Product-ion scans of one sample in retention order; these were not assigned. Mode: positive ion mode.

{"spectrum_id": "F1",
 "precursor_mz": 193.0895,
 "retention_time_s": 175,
 "mz": [150.0917, 148.0984, 147.0913, 146.0598, 145.0771, 135.0436, 134.0814, 133.0730, 132.0679, 132.0451, 128.0494, 121.0723, 120.0798, 118.0642, 107.0490, 98.9741, 91.0547],
 "intensity": [3, 18, 82, 100, 14, 25, 3, 12, 16, 16, 67, 5, 6, 3, 19, 3, 8]}

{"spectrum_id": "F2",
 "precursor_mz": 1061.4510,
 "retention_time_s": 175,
 "mz": [441.1935, 405.1370, 383.1587, 337.1806, 325.1122, 280.1469, 279.1440, 261.1301, 244.1269, 243.1257, 222.1045, 221.1028, 204.0936, 203.0916, 186.0816, 185.0815, 179.0906, 173.0808, 167.0708, 163.0598, 161.0807, 157.0837, 156.0707, 155.0691, 144.0752, 143.0706, 135.1047, 127.0385, 117.0869, 113.0611, 101.0583, 97.0278],
 "intensity": [10, 3, 10, 5, 3, 5, 37, 6, 3, 8, 9, 41, 5, 37, 7, 45, 4, 3, 7, 8, 17, 4, 3, 5, 15, 100, 3, 7, 3, 5, 4, 15]}

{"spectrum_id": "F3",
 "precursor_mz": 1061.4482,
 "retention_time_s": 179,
 "mz": [949.3525, 441.2064, 405.1699, 385.1642, 383.1580, 327.1243, 325.1279, 279.1425, 261.1357, 243.1245, 223.1009, 222.1062, 221.1014, 213.1119, 204.0943, 203.0908, 201.1124, 185.0806, 179.0892, 173.0824, 163.0594, 161.0806, 145.0778, 144.0675, 143.0704, 127.0403, 119.0703, 117.0537, 113.0599, 103.0387, 101.0594, 97.0281],
 "intensity": [4, 7, 4, 3, 11, 4, 3, 35, 14, 14, 4, 7, 79, 4, 9, 51, 5, 51, 6, 4, 8, 26, 4, 5, 100, 9, 4, 7, 16, 4, 5, 13]}

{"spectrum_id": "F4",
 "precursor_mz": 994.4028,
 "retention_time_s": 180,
 "mz": [541.1917, 441.1936, 384.1571, 383.1557, 325.1143, 279.1451, 243.1219, 222.1068, 221.1016, 205.0965, 204.0952, 203.0911, 186.0833, 185.0815, 173.0799, 167.0730, 167.0327, 163.0602, 161.0863, 155.0712, 145.0482, 144.0720, 143.0700, 127.0376, 117.0547, 113.0599, 111.0420, 97.0282, 85.0278],
 "intensity": [3, 9, 3, 17, 10, 14, 3, 13, 59, 4, 5, 61, 7, 38, 8, 5, 3, 9, 4, 5, 11, 9, 100, 10, 3, 3, 3, 13, 4]}

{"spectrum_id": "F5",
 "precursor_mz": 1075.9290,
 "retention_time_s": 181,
 "mz": [784.2663, 660.2449, 545.2072, 441.1987, 383.1537, 325.1124, 289.0933, 279.1435, 261.1320, 243.1236, 222.1043, 221.1017, 204.0907, 203.0917, 185.0821, 173.0784, 163.0614, 155.0693, 145.0504, 144.0728, 143.0701, 127.0393, 113.0579, 97.0290, 85.0300],
 "intensity": [4, 3, 11, 13, 26, 20, 5, 22, 4, 8, 6, 81, 11, 86, 35, 4, 10, 10, 7, 12, 100, 7, 12, 11, 4]}

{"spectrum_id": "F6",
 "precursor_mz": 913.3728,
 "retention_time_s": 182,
 "mz": [781.1824, 731.6054, 660.2521, 641.1873, 454.1533, 441.1941, 384.1504, 383.1550, 325.1117, 281.1502, 279.1407, 261.1331, 243.1204, 222.1073, 221.1018, 204.0933, 203.0911, 186.0825, 185.0818, 173.0815, 163.0577, 155.0701, 145.0504, 144.0752, 143.0699, 127.0386, 117.0535, 113.0617, 111.0442, 97.0283, 85.0282],
 "intensity": [3, 3, 3, 4, 3, 9, 4, 16, 4, 4, 14, 4, 5, 10, 68, 13, 71, 4, 45, 10, 8, 8, 14, 14, 100, 11, 6, 8, 4, 25, 15]}

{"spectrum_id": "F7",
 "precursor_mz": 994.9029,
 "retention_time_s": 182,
 "mz": [913.3105, 851.3176, 660.2459, 603.2520, 545.2000, 487.1648, 441.1964, 384.1573, 383.1561, 325.1114, 289.0938, 279.1429, 243.1240, 222.1040, 221.1019, 204.0927, 203.0919, 185.0805, 167.0709, 163.0609, 155.0692, 145.0490, 144.0735, 143.0704, 127.0408, 117.0549, 113.0589, 103.0414, 99.0429, 97.0299, 85.0284],
 "intensity": [3, 4, 5, 6, 5, 4, 19, 8, 25, 13, 3, 20, 4, 7, 85, 13, 79, 36, 4, 10, 11, 17, 6, 100, 11, 8, 15, 4, 3, 17, 12]}

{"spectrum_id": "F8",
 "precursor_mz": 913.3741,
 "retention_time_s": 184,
 "mz": [692.2607, 603.2407, 442.2038, 441.1969, 384.1637, 383.1587, 325.1148, 280.1473, 279.1430, 243.1220, 222.1023, 221.1018, 204.0920, 203.0919, 185.0803, 179.0908, 173.0802, 163.0610, 155.0691, 145.0486, 144.0732, 143.0699, 128.0413, 127.0378, 119.0706, 117.0536, 113.0598, 111.0422, 109.0275, 103.0379, 101.0606, 97.0281, 85.0282],
 "intensity": [3, 3, 3, 8, 3, 27, 6, 3, 10, 4, 4, 63, 6, 82, 43, 4, 7, 8, 7, 11, 10, 100, 3, 9, 3, 6, 13, 10, 6, 3, 4, 14, 7]}

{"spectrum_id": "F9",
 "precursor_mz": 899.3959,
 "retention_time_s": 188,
 "mz": [383.1517, 337.1839, 280.1439, 279.1427, 261.1340, 244.1249, 243.1220, 222.1058, 221.1023, 204.0936, 203.0910, 201.1103, 186.0825, 185.0811, 179.0919, 167.0698, 163.0608, 162.0822, 161.0795, 157.0845, 145.0473, 144.0743, 143.0701, 139.0745, 135.1014, 127.0378, 119.0678, 117.0910, 113.0588, 111.0437, 109.0324, 101.0596, 97.0282, 85.0281],
 "intensity": [2, 2, 2, 29, 15, 4, 19, 5, 19, 4, 49, 5, 3, 44, 5, 16, 2, 2, 18, 3, 4, 16, 100, 3, 3, 3, 4, 5, 4, 4, 3, 7, 8, 6]}

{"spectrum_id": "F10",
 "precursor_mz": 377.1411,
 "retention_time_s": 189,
 "mz": [377.1398, 319.1351, 261.1278, 235.1406, 200.0917, 138.0510, 133.0448, 123.0813, 120.0804, 115.0889, 84.0456, 70.0695],
 "intensity": [100, 65, 9, 6, 5, 5, 5, 13, 9, 6, 5, 5]}

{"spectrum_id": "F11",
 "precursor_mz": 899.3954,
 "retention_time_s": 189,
 "mz": [301.1624, 280.1479, 279.1433, 262.1342, 261.1346, 244.1230, 243.1209, 221.1013, 204.0938, 203.0919, 201.1105, 186.0830, 185.0801, 183.0884, 179.0926, 167.0694, 161.0802, 155.0698, 145.0490, 144.0746, 143.0703, 139.0737, 127.0393, 119.0692, 117.0901, 113.0624, 111.0440, 97.0298, 85.0291],
 "intensity": [2, 2, 14, 2, 9, 3, 13, 12, 3, 28, 3, 6, 30, 3, 4, 7, 21, 3, 4, 6, 100, 2, 5, 4, 2, 2, 3, 5, 3]}

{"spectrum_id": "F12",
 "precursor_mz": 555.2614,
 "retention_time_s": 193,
 "mz": [555.2611, 394.2169, 393.2090, 337.1003, 323.1466, 309.1323, 295.1482, 295.1152, 293.1015, 283.1610, 282.1417, 267.1165, 241.0339, 223.0928, 223.0315, 185.0854, 127.0882],
 "intensity": [100, 1, 20, 1, 1, 1, 1, 1, 1, 1, 1, 1, 1, 1, 1, 1, 1]}

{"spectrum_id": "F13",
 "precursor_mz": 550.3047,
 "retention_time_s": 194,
 "mz": [440.1460, 393.2069, 387.0478, 385.0514, 383.0934, 372.2339, 371.2263, 365.1858, 351.0338, 350.1215, 350.0189, 345.0954, 337.1102, 309.1327, 305.1363, 298.1097, 295.1107, 294.1011, 293.1009, 292.1246, 291.1498, 283.1537, 283.1182, 281.1367, 269.1362, 239.1434, 238.9992, 234.9774, 221.1382, 217.0808, 187.1452, 177.1123, 133.0855, 129.1019, 89.0601, 86.0916],
 "intensity": [15, 99, 45, 19, 16, 24, 54, 14, 23, 18, 39, 15, 30, 36, 15, 15, 40, 21, 51, 15, 16, 31, 18, 20, 16, 16, 32, 15, 23, 20, 14, 31, 100, 18, 29, 16]}

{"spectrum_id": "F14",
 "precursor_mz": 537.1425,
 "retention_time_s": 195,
 "mz": [535.2831, 390.0936, 389.0891, 377.1381, 373.0784, 372.0784, 371.0770, 367.1461, 365.1402, 311.1497, 309.1239, 295.1480, 295.1134, 283.1506, 281.1406, 279.1322, 265.0993, 263.0947, 259.0484, 251.1272, 249.1044, 243.0518, 242.0397, 241.0375, 227.1358, 224.0314, 223.0269, 206.0197, 205.0175, 191.0671, 187.0047, 179.0978, 143.0788, 123.0442],
 "intensity": [5, 5, 20, 5, 5, 8, 30, 4, 10, 5, 5, 6, 11, 7, 4, 4, 5, 4, 25, 6, 5, 6, 9, 92, 4, 11, 100, 19, 68, 4, 7, 4, 5, 4]}

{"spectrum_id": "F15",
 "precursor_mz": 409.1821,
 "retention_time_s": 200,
 "mz": [409.1822, 407.1875, 350.1856, 349.1823],
 "intensity": [80, 100, 4, 36]}

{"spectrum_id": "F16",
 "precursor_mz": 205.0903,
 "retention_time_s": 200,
 "mz": [205.0912, 189.0433, 187.0270, 183.0777, 181.0381, 179.0238, 177.0454, 175.0312, 171.0354, 163.0269, 162.0680, 161.0636, 161.0100, 159.0305, 151.0348, 148.0568, 146.0229, 145.0173, 143.0020, 139.0511, 137.0121, 135.0477, 133.0219, 126.0429, 124.9917, 121.0236, 120.0872, 119.0019, 117.0377, 116.9879, 113.0369, 112.9888, 109.0657, 100.9910, 98.9752, 82.9810],
 "intensity": [5, 46, 12, 24, 20, 3, 4, 3, 2, 62, 3, 24, 8, 3, 3, 7, 6, 100, 10, 27, 14, 6, 3, 19, 13, 4, 3, 29, 6, 3, 3, 3, 5, 57, 7, 3]}

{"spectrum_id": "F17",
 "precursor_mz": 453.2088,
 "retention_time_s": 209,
 "mz": [453.2083, 451.2135, 394.2100, 393.2083],
 "intensity": [100, 67, 2, 16]}

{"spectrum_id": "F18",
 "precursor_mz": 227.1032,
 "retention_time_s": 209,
 "mz": [227.1010, 225.0638, 215.0595, 207.0535, 205.0904, 205.0387, 190.0466, 189.0435, 187.0277, 183.0777, 181.0377, 179.0223, 174.0716, 167.0692, 163.0274, 161.0647, 161.0118, 160.0564, 159.0316, 152.0574, 149.0964, 148.0563, 145.0170, 143.0028, 139.0511, 137.0111, 135.0473, 126.0435, 124.9924, 123.0804, 119.0011, 117.0379, 113.0355, 104.9837, 100.9909, 98.9754],
 "intensity": [5, 5, 3, 54, 26, 5, 6, 75, 6, 27, 25, 3, 3, 9, 80, 55, 3, 3, 4, 3, 4, 6, 100, 6, 36, 11, 5, 15, 6, 5, 23, 6, 6, 3, 44, 3]}

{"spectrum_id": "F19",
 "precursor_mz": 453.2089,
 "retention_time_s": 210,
 "mz": [453.2097, 451.2139, 394.2131, 393.2092],
 "intensity": [22, 100, 5, 30]}

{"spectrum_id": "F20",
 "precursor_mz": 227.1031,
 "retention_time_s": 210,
 "mz": [227.1039, 225.0630, 215.0570, 207.0550, 205.0891, 203.0265, 189.0430, 187.0274, 183.0773, 181.0368, 174.0724, 171.0318, 168.0743, 167.0698, 163.0275, 161.0644, 161.0124, 151.0331, 149.1007, 149.0589, 148.0550, 145.0170, 143.0011, 139.0521, 137.0952, 130.0760, 126.0426, 124.9958, 123.0800, 121.1019, 119.0019, 117.0387, 100.9911, 98.9764, 97.0667, 95.0845],
 "intensity": [6, 9, 4, 49, 24, 5, 71, 6, 28, 23, 5, 8, 5, 28, 100, 73, 11, 4, 5, 5, 4, 82, 12, 35, 4, 5, 18, 6, 15, 6, 28, 7, 44, 4, 8, 5]}

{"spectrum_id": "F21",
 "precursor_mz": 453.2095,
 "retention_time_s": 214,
 "mz": [453.2104, 451.2136, 395.2177, 394.2133, 393.2077, 345.1425, 313.1131, 293.1376, 269.1374, 269.1050, 267.1228, 265.1075, 251.1314, 243.1096, 239.1369, 238.0404, 225.1103, 205.0367, 187.0298, 136.0741, 129.1004, 126.0904, 120.0792],
 "intensity": [20, 100, 3, 5, 26, 2, 3, 2, 3, 2, 2, 2, 2, 2, 5, 2, 2, 2, 4, 3, 5, 2, 3]}

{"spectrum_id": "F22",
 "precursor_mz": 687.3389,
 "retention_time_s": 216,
 "mz": [687.3386, 685.3266, 684.3334, 525.2898, 500.2310, 497.2216, 483.2717, 481.2574, 401.1724, 362.0883, 353.1824, 311.1429, 279.1292, 249.1202, 215.1371, 213.1231, 204.0975, 199.1098, 136.0742],
 "intensity": [100, 3, 4, 10, 3, 9, 3, 12, 3, 3, 3, 4, 3, 5, 4, 14, 3, 4, 3]}

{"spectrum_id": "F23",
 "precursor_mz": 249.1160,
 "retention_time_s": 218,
 "mz": [249.1142, 233.0687, 227.1032, 225.0633, 207.0534, 205.0895, 196.0850, 193.0770, 190.0469, 189.0428, 183.0759, 181.0373, 177.0425, 171.0347, 164.0329, 163.0272, 161.0642, 160.0554, 157.0159, 152.0603, 148.0568, 146.0609, 145.0164, 144.0808, 143.0029, 142.0653, 139.0527, 126.0429, 124.9906, 124.0858, 123.0797, 119.0019, 117.0695, 117.0379, 113.0360, 100.9907],
 "intensity": [12, 79, 31, 11, 100, 31, 8, 5, 8, 70, 25, 33, 5, 7, 6, 89, 43, 5, 6, 9, 14, 9, 83, 6, 10, 5, 23, 16, 7, 5, 5, 19, 5, 8, 10, 39]}

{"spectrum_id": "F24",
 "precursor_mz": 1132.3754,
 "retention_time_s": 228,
 "mz": [1132.3716, 1055.4438, 1054.4275, 1053.4249, 1052.4167, 1036.3994, 1035.4042, 981.3437, 832.3111, 795.1875, 569.3088, 453.1178, 293.2040, 292.1986, 291.0646, 275.1731, 267.1567, 263.0704, 221.1284, 204.1008, 176.1045, 172.1474, 171.1501, 155.1181],
 "intensity": [23, 5, 24, 56, 94, 4, 8, 5, 6, 5, 12, 11, 21, 100, 11, 16, 7, 7, 11, 10, 16, 7, 8, 12]}

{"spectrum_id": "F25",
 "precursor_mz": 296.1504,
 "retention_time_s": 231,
 "mz": [294.1461, 277.1425, 277.0935, 272.1288, 271.1292, 237.1080, 235.0949, 234.0734, 233.0693, 207.0550, 195.0573, 190.0437, 189.0423, 179.0693, 177.0923, 163.0250, 161.0629, 158.0764, 151.0787, 151.0307, 149.0616, 145.0165, 135.0793, 129.0506, 123.0800, 121.1000, 120.0811, 111.0405, 109.0656, 101.0595],
 "intensity": [34, 37, 98, 74, 32, 78, 42, 50, 90, 74, 49, 31, 78, 36, 35, 45, 81, 31, 32, 34, 61, 100, 31, 30, 37, 65, 33, 33, 31, 45]}

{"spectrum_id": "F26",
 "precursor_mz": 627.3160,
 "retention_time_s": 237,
 "mz": [627.3168, 624.0322, 611.2429, 570.3226, 569.3113, 475.1915, 377.1016, 367.1695, 357.1552, 355.0804, 343.1761, 341.1553, 339.1744, 337.1019, 323.1396, 321.1822, 319.1719, 311.1453, 309.1277, 307.1510, 283.1415, 281.1081, 279.1334, 277.0962, 258.1421, 245.0395, 209.0807, 196.0946, 182.0833, 177.0571, 167.0735, 163.0702, 137.0578, 126.0898, 125.0210, 120.0803],
 "intensity": [100, 9, 1, 2, 8, 1, 1, 1, 1, 1, 1, 2, 1, 1, 2, 1, 2, 3, 2, 1, 1, 1, 2, 1, 1, 1, 3, 1, 2, 1, 2, 1, 1, 2, 1, 2]}

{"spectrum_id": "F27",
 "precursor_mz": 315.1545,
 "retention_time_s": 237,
 "mz": [315.1540, 303.1118, 293.1394, 277.0949, 274.1407, 252.1939, 251.0781, 233.0653, 227.0564, 218.1012, 207.0523, 205.0898, 196.0943, 195.0877, 189.0419, 185.0382, 181.0856, 181.0379, 174.0703, 163.0233, 161.0648, 152.0710, 150.0906, 149.0921, 149.0595, 148.0583, 145.0161, 139.0509, 136.0734, 133.0882, 125.0820, 124.0781, 112.9906, 105.0327, 100.9929, 89.0609],
 "intensity": [100, 12, 44, 57, 17, 13, 29, 55, 14, 16, 58, 17, 18, 17, 50, 10, 10, 18, 12, 26, 52, 11, 78, 11, 33, 12, 37, 13, 19, 19, 12, 19, 11, 22, 15, 21]}

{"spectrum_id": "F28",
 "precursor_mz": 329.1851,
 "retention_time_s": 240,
 "mz": [309.0574, 302.0336, 301.0339, 293.0429, 267.0497, 263.0800, 255.1187, 245.0691, 239.0735, 227.0588, 209.0485, 203.1136, 189.0472, 183.0611, 181.0827, 177.1096, 175.0550, 171.0621, 163.0733, 162.0719, 161.1292, 149.0583, 139.0038, 135.0803, 134.0878, 133.0851, 131.0674, 131.0006, 125.0958, 123.0796, 123.0404, 119.0864, 111.0430, 109.0278, 89.0588, 83.0484],
 "intensity": [19, 12, 49, 13, 10, 19, 30, 50, 11, 45, 19, 15, 12, 16, 17, 35, 9, 9, 20, 10, 11, 11, 12, 12, 10, 43, 11, 14, 9, 17, 34, 14, 9, 14, 100, 15]}

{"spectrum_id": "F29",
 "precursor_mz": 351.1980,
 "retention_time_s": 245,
 "mz": [349.2444, 349.1637, 349.1207, 332.1832, 331.1656, 295.1546, 293.1371, 291.1127, 215.0615, 213.0885, 209.0820, 207.1011, 202.1224, 199.0079, 181.0456, 177.1104, 159.1165, 157.0179, 153.0536, 145.0972, 144.0767, 139.0052, 138.0555, 137.0939, 136.0757, 133.0844, 124.0785, 123.0750, 123.0427, 121.0904, 109.1014, 105.0343, 89.0595],
 "intensity": [17, 34, 12, 12, 27, 14, 16, 20, 13, 18, 17, 12, 16, 12, 16, 54, 12, 14, 12, 13, 34, 26, 16, 18, 17, 100, 16, 30, 15, 12, 13, 18, 97]}

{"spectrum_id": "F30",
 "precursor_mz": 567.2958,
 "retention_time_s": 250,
 "mz": [567.2961, 565.2832, 565.1990, 401.1252, 377.0972, 361.1743, 361.1301, 359.1531, 359.0917, 357.1460, 355.1349, 353.1693, 351.1249, 332.1109, 323.1450, 288.1374, 285.1385, 283.1155, 279.1232, 253.1030, 233.0770, 225.0703, 215.1386, 213.1228, 210.0872, 209.0766, 194.0839, 177.1117, 171.0322, 169.0829, 156.0731, 149.0975, 149.0588, 139.0053, 137.0570, 123.0794],
 "intensity": [100, 4, 4, 2, 3, 2, 3, 2, 5, 6, 3, 3, 2, 3, 3, 3, 3, 3, 4, 3, 7, 2, 3, 3, 3, 9, 3, 3, 3, 3, 2, 2, 6, 3, 4, 4]}

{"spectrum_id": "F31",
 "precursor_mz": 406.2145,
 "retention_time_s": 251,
 "mz": [406.2143, 404.2050, 403.7061, 403.2025, 381.6942, 381.1937, 285.0594, 279.1346, 277.0934, 264.1227, 261.1210, 240.1129, 234.0730, 233.0754, 223.0929, 223.0550, 207.0518, 206.1151, 205.0892, 197.0100, 196.0847, 195.0616, 189.0449, 179.0700, 179.0011, 177.1118, 174.0721, 171.0337, 156.0786, 145.0151, 144.0740, 133.0860, 123.0424, 120.0792, 111.0410, 89.0595],
 "intensity": [100, 3, 10, 5, 2, 3, 2, 3, 4, 2, 2, 2, 3, 20, 2, 2, 3, 6, 2, 4, 3, 2, 3, 2, 2, 8, 2, 2, 3, 2, 3, 9, 2, 3, 3, 15]}

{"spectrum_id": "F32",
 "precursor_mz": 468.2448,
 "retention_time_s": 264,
 "mz": [468.2438, 466.2831, 346.1733, 345.1747, 344.1695, 343.1631, 286.1599, 285.1571, 271.1394, 237.1086, 209.0773, 156.0765],
 "intensity": [7, 4, 2, 24, 100, 19, 4, 20, 4, 2, 2, 3]}

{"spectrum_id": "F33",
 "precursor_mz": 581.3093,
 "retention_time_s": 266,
 "mz": [581.3098, 579.3360, 579.2594, 578.3231, 377.1361, 365.1547, 364.1933, 347.1664, 341.1491, 333.0607, 325.1243, 323.1439, 322.1751, 321.1859, 319.1698, 297.1250, 295.1132, 293.1792, 285.1347, 283.1100, 281.1343, 279.1214, 271.1143, 269.1321, 268.0725, 267.1117, 237.1061, 233.1617, 225.1238, 211.0925, 209.0763, 197.0726, 138.0626, 137.0557, 123.0399, 115.0791],
 "intensity": [100, 17, 2, 16, 2, 2, 3, 2, 3, 2, 2, 3, 5, 2, 3, 2, 2, 2, 2, 2, 2, 2, 2, 2, 2, 2, 2, 2, 5, 2, 3, 3, 2, 2, 3, 2]}

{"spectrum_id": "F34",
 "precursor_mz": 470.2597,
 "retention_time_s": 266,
 "mz": [470.2619, 468.3012, 468.2437, 467.2496, 346.1805, 345.1767, 344.1700, 343.1610, 333.0640, 327.1729, 301.1502, 286.1610, 285.1585, 283.1396, 281.1314, 272.1456, 271.1406, 269.1270, 267.1167, 255.1134, 251.1244, 241.0779, 212.1243, 209.0764, 193.0771, 181.0825, 180.1037, 179.1020, 178.0858, 166.0841, 156.0751, 127.1104, 126.0896, 123.0778, 110.0700, 109.1003],
 "intensity": [29, 3, 3, 3, 18, 100, 77, 16, 2, 3, 5, 5, 16, 2, 3, 3, 5, 3, 4, 2, 3, 2, 3, 8, 2, 2, 2, 2, 3, 15, 5, 8, 4, 2, 4, 4]}

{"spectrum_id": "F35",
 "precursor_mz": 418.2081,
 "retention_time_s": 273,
 "mz": [416.3132, 361.1618, 296.1459, 295.1386, 294.1311, 293.1379, 279.1009, 271.1103, 255.1148, 249.1409, 236.1254, 235.1214, 231.0911, 209.0773, 206.0400, 199.1095, 197.0730, 193.0781, 189.0382, 180.0972, 179.0677, 173.0786, 170.0344, 164.0686, 163.0329, 161.1305, 139.0720, 137.0950, 132.0793, 131.0847, 123.1179, 123.0388, 121.0663, 107.0471, 99.0454, 93.0700],
 "intensity": [10, 4, 4, 24, 100, 4, 4, 4, 5, 7, 4, 12, 4, 4, 3, 3, 5, 6, 5, 6, 4, 4, 4, 5, 4, 5, 4, 3, 4, 4, 4, 9, 3, 6, 5, 4]}

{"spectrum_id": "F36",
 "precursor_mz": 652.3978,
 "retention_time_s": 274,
 "mz": [649.3049, 482.2261, 473.3378, 472.3336, 454.3312, 444.3129, 443.3133, 419.2244, 413.3181, 412.3210, 403.1823, 395.2868, 383.2924, 369.1898, 345.1414, 343.1649, 339.1375, 329.1526, 303.1660, 297.1248, 289.1526, 283.1117, 274.2203, 273.2178, 269.1267, 255.2070, 237.1084, 223.0911, 209.0748, 197.0749, 161.1314, 149.0955, 147.0806, 135.0791, 123.0779, 123.0402],
 "intensity": [9, 9, 12, 30, 10, 22, 62, 9, 33, 72, 9, 15, 20, 9, 14, 15, 9, 13, 12, 10, 13, 17, 13, 100, 9, 17, 8, 9, 13, 9, 16, 19, 16, 54, 19, 23]}

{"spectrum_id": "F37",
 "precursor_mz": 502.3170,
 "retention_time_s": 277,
 "mz": [499.2790, 499.2338, 346.1542, 345.1429, 344.1675, 343.1663, 325.1460, 309.1350, 301.1532, 295.1498, 293.1310, 283.1046, 267.1172, 255.1162, 251.0866, 223.0935, 213.1310, 209.0757, 197.0723, 195.0962, 193.0781, 189.0438, 180.0999, 177.0895, 175.0226, 169.0854, 166.0826, 163.0706, 157.0206, 139.0733, 137.0547, 133.0868, 123.0799, 123.0405, 115.0736, 109.1006],
 "intensity": [10, 10, 9, 12, 17, 18, 11, 10, 10, 18, 13, 11, 12, 16, 9, 11, 9, 23, 17, 13, 21, 11, 23, 9, 13, 10, 9, 12, 10, 13, 21, 13, 16, 24, 100, 18]}

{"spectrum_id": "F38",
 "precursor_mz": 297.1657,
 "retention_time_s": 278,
 "mz": [286.1591, 285.1549, 284.1455, 283.1407, 282.1331, 272.1430, 271.1399, 270.1304, 269.1246, 268.1281, 265.1288, 252.1212, 239.1517, 227.1479, 226.1432, 225.1353, 224.1288, 213.1325, 212.1266, 211.1207, 210.1128, 197.1051, 180.0997, 166.0841, 165.0725, 164.0685, 162.0887, 137.0775, 136.0737, 126.0899, 125.0806, 124.0742, 110.0586, 106.0636, 96.0796, 83.0846],
 "intensity": [22, 100, 11, 18, 5, 5, 22, 18, 14, 4, 4, 3, 7, 3, 9, 30, 5, 6, 22, 42, 4, 6, 10, 7, 7, 30, 3, 3, 25, 16, 22, 46, 19, 6, 8, 12]}

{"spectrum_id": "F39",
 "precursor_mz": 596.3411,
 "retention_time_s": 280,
 "mz": [596.3422, 594.3262, 593.3226, 471.2609, 470.2577, 469.2481, 468.2418, 346.1761, 345.1724, 344.1675, 343.1604, 285.1558],
 "intensity": [11, 11, 21, 11, 40, 15, 15, 7, 47, 100, 45, 2]}

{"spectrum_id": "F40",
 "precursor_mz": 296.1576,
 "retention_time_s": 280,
 "mz": [286.1574, 285.1557, 284.1476, 283.1394, 282.1318, 272.1456, 271.1404, 270.1315, 269.1246, 265.1283, 239.1488, 226.1405, 225.1339, 224.1297, 213.1326, 212.1263, 211.1198, 210.1116, 197.1045, 180.0985, 166.0842, 165.0724, 164.0678, 162.0888, 152.0676, 136.0737, 132.0783, 126.0886, 125.0811, 124.0741, 120.0793, 111.0634, 110.0586, 106.0638, 96.0791, 83.0856],
 "intensity": [17, 100, 7, 19, 5, 6, 19, 24, 24, 6, 7, 11, 34, 9, 6, 29, 56, 6, 5, 17, 6, 5, 49, 4, 6, 33, 4, 13, 35, 85, 4, 4, 30, 6, 11, 11]}

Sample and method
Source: Homo sapiens
Instrument: maXis
Method: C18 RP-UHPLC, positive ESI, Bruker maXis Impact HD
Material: feces (swab extract)
Extract: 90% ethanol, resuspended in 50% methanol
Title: feeding study
Tags: human, fecal, swab wash test
